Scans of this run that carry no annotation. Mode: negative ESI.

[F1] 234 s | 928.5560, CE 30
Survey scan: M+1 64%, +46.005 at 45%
idx,m/z,rel_int
1,100.9335,28
2,208.0060,23
3,224.0690,30
4,279.2338,38
5,281.2494,100
6,305.2526,34
7,758.0899,27
8,854.5191,30

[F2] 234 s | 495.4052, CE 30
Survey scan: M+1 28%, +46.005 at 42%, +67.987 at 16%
idx,m/z,rel_int
1,59.0139,33
2,308.2182,14
3,495.4049,100

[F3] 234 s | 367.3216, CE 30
idx,m/z,rel_int
1,50.0796,81
2,58.9561,91
3,60.0338,81
4,63.9785,81
5,65.9698,82
6,66.0580,83
7,76.8860,88
8,85.8632,91
9,88.8693,93
10,103.9432,97
11,105.8470,95
12,113.9531,92
13,113.9653,97
14,115.8594,84
15,118.0665,86
16,128.9204,90
17,147.0974,93
18,148.1392,90
19,160.1419,94
20,162.8472,91
21,163.8308,89
22,185.0788,81
23,192.1457,92
24,215.0242,90
25,231.0035,100
26,242.7444,97
27,273.1824,88
28,273.2233,83
29,275.7300,99
30,278.1350,95
31,282.8917,93
32,283.9384,89
33,291.8318,83
34,310.8680,99
35,329.0100,99
36,343.6622,81

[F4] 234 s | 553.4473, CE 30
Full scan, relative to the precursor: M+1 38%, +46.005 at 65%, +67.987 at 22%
idx,m/z,rel_int
1,59.0140,39
2,61.9884,30
3,78.0855,24
4,95.1230,26
5,168.9245,26
6,381.3362,29
7,553.4521,100

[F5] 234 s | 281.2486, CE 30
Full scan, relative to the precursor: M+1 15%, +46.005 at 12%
idx,m/z,rel_int
1,281.1408,1
2,281.1826,1
3,281.2486,100
4,281.3298,1

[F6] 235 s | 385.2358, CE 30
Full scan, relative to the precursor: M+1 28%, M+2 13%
idx,m/z,rel_int
1,59.0138,19
2,259.2442,4
3,303.2331,100
4,385.2399,4

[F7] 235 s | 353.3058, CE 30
idx,m/z,rel_int
1,75.0289,8
2,114.9446,8
3,224.1978,10
4,353.3100,100

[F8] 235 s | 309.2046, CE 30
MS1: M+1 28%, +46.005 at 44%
idx,m/z,rel_int
1,51.9449,13
2,91.0170,13
3,227.2015,100
4,302.1716,14
5,309.2049,22

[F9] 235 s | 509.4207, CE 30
idx,m/z,rel_int
1,59.0138,4
2,293.0719,16
3,425.0764,40
4,426.0789,12
5,491.4066,4
6,493.1393,100
7,493.2263,8
8,494.1402,24
9,509.4243,44

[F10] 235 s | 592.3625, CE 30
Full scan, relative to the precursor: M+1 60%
idx,m/z,rel_int
1,70.0522,24
2,98.0857,30
3,117.0566,30
4,120.8607,28
5,143.0716,100
6,269.2491,62
7,330.1056,27
8,473.4342,25
9,566.9459,32

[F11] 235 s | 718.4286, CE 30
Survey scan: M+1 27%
idx,m/z,rel_int
1,93.4450,22
2,96.6654,25
3,141.0558,100
4,295.2662,40
5,520.3510,24

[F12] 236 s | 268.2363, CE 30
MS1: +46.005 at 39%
idx,m/z,rel_int
1,60.9328,24
2,66.9119,32
3,124.9899,27
4,136.8542,23
5,268.2358,100

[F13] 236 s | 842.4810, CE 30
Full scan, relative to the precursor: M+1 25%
idx,m/z,rel_int
1,281.2505,60
2,283.2648,88
3,486.1783,33
4,708.4235,33
5,768.4862,55
6,842.4926,100

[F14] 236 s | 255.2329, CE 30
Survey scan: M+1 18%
idx,m/z,rel_int
1,255.1230,1
2,255.1617,1
3,255.2003,4
4,255.2329,100
5,255.2875,1
6,255.3032,1

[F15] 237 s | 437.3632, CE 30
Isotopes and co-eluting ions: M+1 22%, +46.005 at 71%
idx,m/z,rel_int
1,111.0691,16
2,123.9015,16
3,422.0330,15
4,437.3667,100

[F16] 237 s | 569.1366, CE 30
idx,m/z,rel_int
1,61.9885,9
2,353.0357,48
3,553.1109,7
4,569.1384,100

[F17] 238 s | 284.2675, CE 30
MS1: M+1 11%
idx,m/z,rel_int
1,59.0136,11
2,69.1033,8
3,267.1978,8
4,284.2676,100

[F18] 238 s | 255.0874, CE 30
idx,m/z,rel_int
1,254.2208,3
2,255.1231,1
3,255.1627,1
4,255.2004,4
5,255.2330,100

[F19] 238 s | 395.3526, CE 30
idx,m/z,rel_int
1,66.2494,82
2,152.9538,100
3,166.2238,83
4,225.3452,76
5,248.3593,77
6,252.5697,99

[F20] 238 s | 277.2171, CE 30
idx,m/z,rel_int
1,59.0137,45
2,82.8814,27
3,147.9780,34
4,277.2190,100

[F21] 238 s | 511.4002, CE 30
idx,m/z,rel_int
1,59.0138,27
2,115.0287,15
3,218.9537,11
4,270.7485,14
5,427.0772,29
6,495.1398,100
7,496.1393,19

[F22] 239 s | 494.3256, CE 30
idx,m/z,rel_int
1,61.9886,32
2,86.9027,24
3,175.0532,27
4,285.9350,33
5,332.2267,29
6,494.3236,100

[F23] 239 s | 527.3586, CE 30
idx,m/z,rel_int
1,59.0138,100
2,109.1039,53
3,141.0072,65
4,172.8856,65
5,199.1713,62
6,243.9309,65

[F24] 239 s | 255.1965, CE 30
idx,m/z,rel_int
1,255.1627,1
2,255.2007,4
3,255.2330,100

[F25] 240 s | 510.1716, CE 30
idx,m/z,rel_int
1,61.9885,31
2,116.8771,14
3,283.2638,21
4,284.2691,24
5,426.0815,27
6,494.1398,100
7,510.1737,24

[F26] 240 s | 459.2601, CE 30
idx,m/z,rel_int
1,59.0140,100
2,135.8182,26
3,407.7992,39

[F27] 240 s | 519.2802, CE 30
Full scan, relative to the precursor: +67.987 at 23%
idx,m/z,rel_int
1,59.0139,100
2,129.9644,53
3,172.8414,46
4,213.1492,48
5,236.2823,47

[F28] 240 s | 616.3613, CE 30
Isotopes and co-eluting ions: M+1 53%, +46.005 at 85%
idx,m/z,rel_int
1,140.9526,89
2,295.2625,100
3,318.7015,94
4,321.1398,99

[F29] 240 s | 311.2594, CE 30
idx,m/z,rel_int
1,90.0008,22
2,191.9021,21
3,223.2073,34
4,311.2616,100

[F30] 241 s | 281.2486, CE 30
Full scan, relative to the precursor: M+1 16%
idx,m/z,rel_int
1,281.1410,1
2,281.1828,1
3,281.2487,100
4,281.3306,1

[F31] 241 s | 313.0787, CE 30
idx,m/z,rel_int
1,59.0139,24
2,75.0210,5
3,91.0219,100
4,300.0623,5

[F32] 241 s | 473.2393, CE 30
idx,m/z,rel_int
1,59.0140,100
2,70.9424,28
3,87.0089,30

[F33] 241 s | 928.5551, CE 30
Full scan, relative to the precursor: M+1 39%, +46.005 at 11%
idx,m/z,rel_int
1,152.9533,11
2,152.9958,18
3,168.0430,16
4,195.8952,12
5,281.2494,100
6,351.2537,12
7,378.4450,13

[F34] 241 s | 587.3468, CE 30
idx,m/z,rel_int
1,241.1842,51
2,283.2649,100
3,288.2993,54
4,338.2094,51
5,504.6138,50
6,569.1324,79

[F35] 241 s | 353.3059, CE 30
idx,m/z,rel_int
1,59.0138,13
2,98.9730,12
3,115.9227,11
4,245.7354,12
5,247.0441,11
6,353.3090,100

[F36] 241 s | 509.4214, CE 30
idx,m/z,rel_int
1,61.9885,8
2,148.8887,7
3,188.9309,7
4,253.2179,7
5,284.2681,10
6,350.0529,8
7,425.0752,17
8,491.4164,8
9,493.1402,31
10,494.1420,11
11,509.4227,100

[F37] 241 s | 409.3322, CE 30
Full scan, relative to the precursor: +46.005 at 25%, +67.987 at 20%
idx,m/z,rel_int
1,71.9410,89
2,132.0511,94
3,403.8649,94
4,406.7622,100

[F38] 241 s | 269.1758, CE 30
idx,m/z,rel_int
1,66.4495,40
2,269.1772,100

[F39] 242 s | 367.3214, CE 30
idx,m/z,rel_int
1,51.0142,92
2,70.9475,89
3,125.9431,100
4,128.9055,90

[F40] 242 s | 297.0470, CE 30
idx,m/z,rel_int
1,177.0518,79
2,253.2539,100

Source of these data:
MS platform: Thermo Orbitrap ID-X Tribrid
Method: negative mode lipidomics, C18
Run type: pooled QC
Sample: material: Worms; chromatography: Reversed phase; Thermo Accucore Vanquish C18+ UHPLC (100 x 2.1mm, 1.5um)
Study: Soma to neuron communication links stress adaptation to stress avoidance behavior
